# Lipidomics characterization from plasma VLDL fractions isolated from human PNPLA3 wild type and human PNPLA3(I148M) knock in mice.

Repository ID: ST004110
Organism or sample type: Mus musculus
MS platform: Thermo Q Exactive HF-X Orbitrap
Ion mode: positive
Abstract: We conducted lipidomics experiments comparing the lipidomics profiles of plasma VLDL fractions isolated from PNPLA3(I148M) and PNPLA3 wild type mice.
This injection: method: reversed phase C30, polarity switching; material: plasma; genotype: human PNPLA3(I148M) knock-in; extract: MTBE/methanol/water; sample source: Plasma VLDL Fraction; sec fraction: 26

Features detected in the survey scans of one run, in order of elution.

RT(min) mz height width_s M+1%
18.67 748.523 1.5e5 54 -
18.68 390.298 1.5e5 33 -
18.70 378.321 1.6e5 19 -
18.70 365.192 1.5e5 14 -
18.73 689.643 1.6e5 23 -
18.73 297.203 1.5e5 26 -
18.76 219.145 2.6e5 350 -
18.80 647.560 1.5e5 5 -
18.83 329.193 2.1e5 276 -
18.83 829.717 1.6e5 22 -
18.85 299.110 4.5e5 359 -
18.86 341.266 3.9e5 253 -
18.86 313.198 2.2e5 111 -
18.86 224.150 1.9e5 75 -
18.86 744.674 1.9e5 78 -
18.86 302.234 1.6e5 12 -
18.88 888.708 3.2e5 6 68
18.92 964.740 2.5e5 6 68
18.92 562.576 1.7e5 35 -
18.94 215.125 7.6e5 370 -
18.94 1014.755 4.3e5 5 78
18.95 838.692 1.9e5 11 -
18.97 385.293 2.1e5 258 -
18.97 760.864 2.0e5 5 -
18.97 261.196 1.6e5 13 -
18.97 222.135 1.5e5 31 -
18.98 341.157 1.5e5 33 -
18.98 338.108 1.5e5 23 -
18.99 497.425 1.5e5 87 -
19.01 339.214 1.5e5 55 -
19.04 283.080 2.5e5 154 -
19.04 248.187 1.5e5 49 -
19.05 384.347 1.8e5 45 -
19.07 453.398 1.7e5 124 -
19.08 672.627 6.0e5 5 54
19.08 632.634 4.4e5 5 58
19.10 408.332 1.8e5 26 -
19.10 338.217 1.6e5 136 -
19.11 761.672 1.8e5 28 -
19.13 945.695 7.6e5 6 58
19.13 869.664 2.0e5 8 -
19.13 1011.777 1.9e5 5 -
19.14 864.708 5.4e5 10 73
19.14 311.145 1.7e5 21 -
19.16 591.565 3.8e5 111 -
19.16 914.724 2.6e5 10 80
19.16 265.003 1.7e5 62 -
19.16 230.248 1.5e5 28 -
19.17 995.710 3.7e5 5 42
19.17 995.912 2.5e5 9 58
19.17 210.160 1.7e5 141 -
19.17 647.627 1.7e5 13 -
19.17 725.688 1.5e5 10 -
19.19 1040.770 4.1e5 6 74
19.19 1017.894 3.0e5 7 87
19.19 432.238 1.6e5 5 -
19.22 252.181 1.6e5 61 -
19.23 355.282 8.2e5 384 24
19.25 278.160 1.6e5 31 -
19.26 226.130 1.8e5 232 -
19.26 293.172 1.5e5 34 -
19.28 795.629 3.1e5 5 66
19.28 372.280 1.9e5 88 -
19.32 295.224 1.6e5 47 -
19.35 679.635 1.8e5 48 -
19.36 921.695 4.2e5 11 79
19.36 294.155 2.1e5 297 -
19.38 890.724 8.1e5 8 63
19.38 1037.793 6.9e5 5 81
19.38 987.685 2.8e5 4 63
19.38 323.145 2.1e5 211 -
19.38 987.777 1.9e5 10 -
19.38 895.680 1.9e5 7 -
19.39 546.286 1.7e5 126 -
19.41 1021.728 3.2e5 5 -
19.41 711.569 2.4e5 5 -
19.42 993.771 1.5e5 5 -
19.44 369.351 4.5e5 12 38
19.44 551.241 2.3e5 143 -
19.47 990.756 2.1e5 4 76
19.50 840.708 2.6e5 19 -
19.50 252.181 1.6e5 24 -
19.51 685.436 4.0e5 340 -
19.53 232.154 2.3e5 182 -
19.53 210.085 1.6e5 10 -
19.54 223.118 3.2e5 226 -
19.54 496.385 1.6e5 28 -
19.54 592.567 1.5e5 8 -
19.56 561.572 4.1e5 84 48
19.56 230.124 3.9e5 371 -
19.56 425.287 2.1e5 330 -
19.56 372.280 1.8e5 60 -
19.56 365.192 1.6e5 12 -
19.56 406.293 1.6e5 22 -
19.57 512.301 2.4e5 166 -
19.57 283.187 2.3e5 85 -
19.57 241.070 2.3e5 16 -
19.57 717.614 2.3e5 112 -
19.57 235.130 2.2e5 132 -
19.57 311.183 2.2e5 126 -
